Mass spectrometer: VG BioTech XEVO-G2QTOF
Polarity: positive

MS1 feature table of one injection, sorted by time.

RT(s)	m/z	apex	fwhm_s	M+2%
620	252.139	1.2e2	6	-
620	149.928	2.1e2	2	-
620	240.162	1.5e2	1	-
620	102.129	1.2e2	5	-
620	114.014	1.1e2	3	-
621	279.229	2.2e2	5	-
621	182.963	2.1e2	1	-
621	355.109	1.4e2	6	-
621	449.105	3.8e2	1	-
621	223.988	3.0e2	4	-
621	381.082	1.9e2	2	-
621	99.512	1.1e2	2	-
621	140.995	2.6e2	2	-
621	648.220	1.9e2	3	-
621	160.098	1.4e2	2	-
621	648.193	1.2e2	2	-
621	186.983	2.9e2	4	-
621	255.234	1.7e2	3	-
621	151.038	1.6e2	1	-
622	131.533	4.7e2	2	-
622	284.267	1.5e2	2	-
622	94.041	1.2e2	2	-
622	255.232	1.3e2	2	-
622	224.167	2.8e2	4	-
623	220.539	1.8e2	1	-
623	163.036	3.9e2	2	-
623	283.272	2.5e2	1	-
623	623.254	2.4e2	2	-
623	251.139	3.1e2	3	-
623	151.037	1.7e2	1	-
623	156.988	1.3e2	4	-
624	195.993	1.6e2	2	-
624	297.240	1.6e2	2	-
624	295.228	1.0e2	7	-
624	158.991	1.1e2	2	-
624	251.142	4.1e2	1	-
624	160.982	1.3e2	1	-
624	284.907	1.1e2	1	-
624	224.163	2.2e2	4	-
624	176.091	1.5e2	5	-
624	171.147	1.1e2	3	-
625	130.050	3.1e2	3	-
625	128.107	2.5e2	3	-
625	186.979	3.4e2	2	-
625	85.076	1.5e2	10	-
625	158.959	1.1e2	2	-
625	223.991	3.1e2	2	-
625	141.984	2.0e2	3	-
625	267.271	1.8e2	5	-
625	355.101	1.7e2	2	-
625	251.135	1.5e2	1	-
625	147.931	1.4e2	5	-
625	381.088	1.4e2	1	-
626	94.045	2.3e2	5	-
626	255.235	2.1e2	1	-
626	354.933	1.3e2	2	-
626	127.039	1.0e2	6	-
626	112.518	4.3e2	5	-
626	171.144	1.3e2	3	-
626	649.213	1.2e2	2	-
626	91.503	3.3e2	6	-
626	353.088	1.6e2	6	-
627	151.036	1.2e2	2	-
627	449.109	3.7e2	6	-
627	138.054	1.5e2	3	-
627	190.958	1.4e2	4	-
627	173.131	3.2e2	4	-
627	648.209	2.6e2	8	-
629	148.058	3.0e2	2	-
629	255.209	2.1e2	3	-
629	149.931	1.3e2	5	-
629	110.020	2.8e2	4	-
629	220.540	1.1e2	5	-
629	284.267	1.6e2	2	-
629	182.962	2.2e2	5	-
629	281.245	1.6e2	4	-
630	148.064	2.2e2	4	-
630	195.994	1.2e2	6	-
630	639.246	4.2e2	2	-
630	449.092	1.3e2	2	-
630	130.049	2.8e2	4	-
630	132.530	1.4e2	1	-
630	153.959	1.3e2	2	-
631	182.959	3.2e2	2	-
631	109.521	1.6e2	4	-
631	255.233	1.1e2	2	-
631	188.960	1.8e2	1	-
631	171.148	1.4e2	1	-
631	223.987	4.0e2	7	-
631	116.071	1.4e2	2	-
631	145.049	1.1e2	1	-
631	639.236	3.3e2	1	-
631	267.268	1.8e2	4	-
631	450.112	1.8e2	1	-
631	153.127	1.2e2	4	-
632	91.498	2.0e2	1	-
632	449.101	3.0e2	4	-
632	158.959	1.4e2	2	-
632	158.988	1.1e2	2	-
632	355.102	2.1e2	6	-
632	186.983	3.0e2	2	-
632	101.073	1.4e2	4	-
632	284.909	1.8e2	3	-
633	190.956	2.3e2	1	-
633	127.037	1.1e2	2	-
633	110.018	1.9e2	1	-
633	85.078	1.6e2	2	-
633	223.987	3.1e2	3	-
633	142.122	2.7e2	3	-
633	284.267	1.5e2	3	-
634	449.110	3.9e2	3	-
634	141.001	1.1e2	2	-
634	256.918	1.1e2	2	-
634	186.979	3.8e2	4	-
634	353.080	1.7e2	1	-
634	281.245	1.6e2	3	-
634	199.168	1.4e2	2	-
635	163.038	5.1e2	6	-
635	171.149	2.3e2	2	-
635	185.990	1.2e2	5	-
635	267.265	2.0e2	3	-
635	224.165	1.8e2	2	-
635	94.045	1.2e2	3	-
635	111.114	1.4e2	1	-
636	109.522	1.7e2	1	-
636	354.935	1.2e2	2	-
636	90.504	3.3e2	2	-
636	102.126	1.4e2	2	-
636	255.205	1.1e2	2	-
636	355.103	2.1e2	1	-
636	188.959	1.8e2	3	-
636	178.993	1.7e2	3	-
636	622.236	1.3e2	3	-
636	148.062	1.3e2	4	-
637	110.020	2.9e2	4	-
637	182.962	1.8e2	3	-
637	109.520	1.6e2	1	-
637	623.260	1.5e2	2	-
637	149.023	1.2e2	3	-
637	223.990	4.4e2	5	-
637	153.959	1.2e2	1	-
637	142.990	1.1e2	6	-
637	623.247	2.7e2	3	-
637	156.990	2.1e2	3	-
637	143.960	1.1e2	1	-
637	128.106	1.8e2	4	-
637	99.511	1.5e2	3	-
638	176.952	1.2e2	2	-
639	91.507	2.3e2	5	-
639	149.929	1.8e2	4	-
639	160.097	1.2e2	4	-
639	158.987	1.1e2	2	-
639	224.159	1.8e2	2	-
639	267.269	2.2e2	3	-
639	144.986	1.4e2	1	-
639	195.992	1.2e2	3	-
640	284.905	1.8e2	3	-
640	265.254	1.2e2	4	-
640	156.995	1.1e2	4	-
640	113.016	3.6e2	5	-
640	102.126	1.4e2	3	-
640	223.986	4.1e2	3	-
640	131.536	2.2e2	4	-
641	147.931	1.7e2	2	-
641	130.050	1.5e2	2	-
641	114.016	1.1e2	4	-
641	91.005	1.1e2	2	-
641	128.110	1.5e2	2	-
641	286.906	1.1e2	1	-
642	267.266	2.5e2	2	-
642	195.998	1.4e2	1	-
642	224.166	3.4e2	1	-
642	141.984	2.6e2	2	-
642	284.909	4.0e2	4	-
642	267.275	1.9e2	4	-
642	182.962	1.4e2	3	-
642	99.511	1.3e2	2	-
643	91.503	3.6e2	8	-
643	141.980	1.9e2	1	-
643	160.979	1.3e2	2	-
643	112.519	4.1e2	5	-
643	195.993	1.7e2	1	-
643	186.981	5.2e2	5	-
643	128.106	2.0e2	2	-
643	163.038	1.7e2	2	-
644	113.016	4.7e2	2	-
644	255.234	2.6e2	1	-
644	102.034	1.1e2	2	-
644	110.020	2.5e2	5	-
644	130.048	1.5e2	3	-
644	139.987	4.9e2	15	-
644	267.264	2.5e2	1	-
644	132.529	1.5e2	2	-
644	85.076	1.2e2	3	-
644	140.992	2.8e2	2	-
644	171.148	1.4e2	1	-
644	648.206	1.3e2	1	-
645	141.985	1.8e2	2	-
646	147.927	1.8e2	2	-
646	171.142	1.6e2	2	-
646	156.994	1.4e2	2	-
646	148.062	1.1e2	1	-
646	131.534	3.2e2	3	-
647	110.017	1.7e2	4	-
647	114.015	1.5e2	2	-
647	255.225	1.9e2	3	-
647	128.102	1.2e2	1	-
647	171.148	2.2e2	2	-
647	268.276	1.2e2	2	-
650	639.431	2.1e2	4	-
650	153.131	1.4e2	3	-
650	639.453	1.1e2	4	-
651	723.466	1.3e2	8	-
651	163.039	2.6e2	2	-
651	225.168	1.9e2	1	-
651	355.109	1.3e2	2	-
651	614.492	1.6e2	2	-
651	240.160	1.4e2	2	-
651	407.338	1.3e2	3	-
652	279.235	2.6e2	2	-
652	275.257	1.7e2	2	-
652	443.343	1.1e2	3	-
652	297.241	5.1e2	10	-
652	449.108	4.8e2	12	-
652	110.019	4.2e2	2	-
652	90.506	2.0e2	2	-
652	547.369	1.7e2	3	-
652	182.962	1.5e2	1	-
652	109.522	1.3e2	12	-
652	239.235	1.3e2	3	-
652	185.190	1.1e2	4	-
652	111.522	1.1e2	2	-
653	297.237	3.0e2	2	-
653	163.110	2.0e2	2	-
653	109.101	1.8e2	4	-
653	315.200	1.7e2	3	-
653	237.224	1.6e2	5	-
653	235.178	1.5e2	7	-
653	123.079	1.4e2	2	-
653	213.183	1.1e2	8	-
653	635.404	2.9e2	2	-
653	240.156	2.3e2	3	-
653	291.191	2.1e2	4	-
653	202.180	1.9e2	2	-
653	381.249	1.6e2	2	-
653	247.243	1.6e2	3	-
653	268.084	1.1e2	3	-
653	225.160	1.1e2	3	-
653	599.413	4.1e2	2	-
653	223.987	3.1e2	8	-
653	265.250	3.0e2	11	-
653	421.345	2.4e2	10	-
653	509.404	2.4e2	2	-
653	616.420	1.9e2	3	-
653	526.441	1.8e2	7	-
653	321.223	1.6e2	2	-
653	391.286	1.4e2	4	-
653	130.048	1.3e2	3	-
653	263.235	1.3e2	2	-
653	95.084	1.2e2	5	-
653	927.248	1.1e2	13	-
654	547.349	2.8e2	4	-
654	200.125	1.7e2	3	-
654	679.430	1.5e2	4	-
654	450.102	1.3e2	3	-
654	609.252	2.0e2	3	-
654	253.215	1.4e2	7	-
654	510.440	1.3e2	6	-
654	679.439	1.2e2	3	-
654	249.258	3.7e2	9	-
654	373.255	3.3e2	4	-
654	702.540	2.9e2	6	-
654	227.201	2.4e2	5	-
654	381.075	2.2e2	5	-
654	137.133	2.0e2	4	-
654	284.914	1.6e2	6	-
654	466.419	1.3e2	8	-
654	679.456	1.3e2	3	-
654	394.359	1.2e2	8	-
654	97.101	1.2e2	7	-
654	927.248	1.1e2	13	-
655	459.305	5.3e2	9	-
655	503.329	3.3e2	10	-
655	415.282	3.0e2	3	-
655	658.506	2.0e2	4	-
655	422.396	1.6e2	4	-
655	527.441	1.4e2	7	-
655	443.336	1.4e2	7	-
655	191.140	1.2e2	2	-
655	137.129	1.1e2	5	-
655	303.198	1.1e2	4	-
655	653.445	5.0e2	6	-
655	438.379	4.6e2	8	-
655	333.298	4.6e2	5	-
655	422.381	2.9e2	6	-
655	225.167	2.6e2	9	-
655	623.257	2.0e2	6	-
655	504.340	1.6e2	8	-
655	173.132	1.4e2	6	-
655	135.116	1.2e2	7	-
655	466.390	1.1e2	8	-
656	163.112	3.0e2	8	-
656	435.296	2.1e2	11	-
656	170.095	2.0e2	18	-
656	269.279	1.7e2	6	-
656	165.126	1.2e2	7	-
657	153.127	5.0e2	8	-
657	635.417	4.4e2	5	-
657	383.254	4.3e2	8	-
657	591.385	4.0e2	10	-
657	255.234	4.0e2	12	-
657	399.252	2.9e2	6	-
657	136.020	2.7e2	14	-
657	435.287	2.7e2	8	-
657	221.150	2.5e2	6	-
657	299.198	2.4e2	8	-
657	417.282	2.4e2	5	-
657	236.139	2.3e2	9	-
657	289.176	2.0e2	10	-
657	167.104	1.9e2	5	-
657	280.235	1.8e2	5	-
657	614.478	1.6e2	8	-
657	314.135	1.6e2	12	-
657	241.218	1.5e2	8	-
657	548.360	1.5e2	6	-
657	649.410	1.3e2	5	-
657	635.432	1.2e2	12	-
659	459.312	5.0e2	10	-
659	482.401	3.5e2	11	-
659	240.164	2.2e2	5	-
659	187.126	2.1e2	8	-
659	293.209	2.0e2	6	-
659	415.291	2.0e2	6	-
659	317.202	1.6e2	7	-
659	606.247	1.4e2	8	-
659	353.216	1.1e2	15	-
659	415.275	3.9e2	7	-
659	371.258	3.3e2	7	-
659	254.152	1.9e2	6	-
659	211.208	1.6e2	12	-
659	70.064	1.5e2	5	-
659	209.151	1.3e2	10	-
659	271.203	1.2e2	6	-
659	422.347	1.2e2	6	-
660	268.080	3.5e2	7	-
660	333.306	2.3e2	8	-
660	279.157	2.3e2	5	-
660	570.447	2.2e2	7	-
660	200.169	1.9e2	11	-
660	235.130	1.9e2	12	-
660	341.215	1.7e2	8	-
660	158.118	1.7e2	5	-
660	447.087	1.6e2	9	-
660	237.148	1.6e2	11	-
660	394.346	1.5e2	7	-
660	767.500	1.4e2	8	-
660	125.060	1.2e2	8	-
661	102.091	1.4e2	12	-
661	715.186	1.3e2	8	-
661	125.097	1.1e2	5	-
661	637.252	3.4e2	4	-
661	315.190	2.8e2	11	-
661	295.224	2.8e2	8	-
661	189.961	1.9e2	5	-
661	102.073	1.8e2	5	-
661	353.203	1.5e2	10	-
661	197.118	1.2e2	8	-
662	356.352	5.4e2	8	-
662	149.022	4.5e2	16	-
662	198.152	1.9e2	8	-
663	171.148	5.5e2	35	-
663	608.265	4.8e2	7	-
663	282.246	2.6e2	11	-
663	279.091	1.9e2	8	-
663	616.397	1.7e2	7	-
663	679.434	1.3e2	8	-
663	88.074	1.1e2	9	-
663	60.042	1.1e2	7	-
663	184.983	1.1e2	9	-
664	563.191	2.4e2	6	-
664	151.097	2.1e2	7	-
664	391.289	1.5e2	11	-
664	511.266	1.4e2	12	-
664	169.087	1.3e2	10	-
664	249.252	1.2e2	8	-
664	309.218	1.2e2	11	-
664	343.220	1.2e2	9	-
664	369.196	1.1e2	8	-
666	624.279	3.9e2	6	-
666	289.143	2.5e2	8	-
666	207.161	1.9e2	10	-
666	110.016	1.4e2	12	-
667	611.315	2.3e2	7	-
668	282.220	4.3e2	3	-
668	200.165	3.2e2	12	-
668	153.137	2.8e2	15	-
668	279.227	1.9e2	5	-
668	295.220	1.4e2	7	-
669	235.134	2.4e2	7	-
669	235.179	2.4e2	14	-
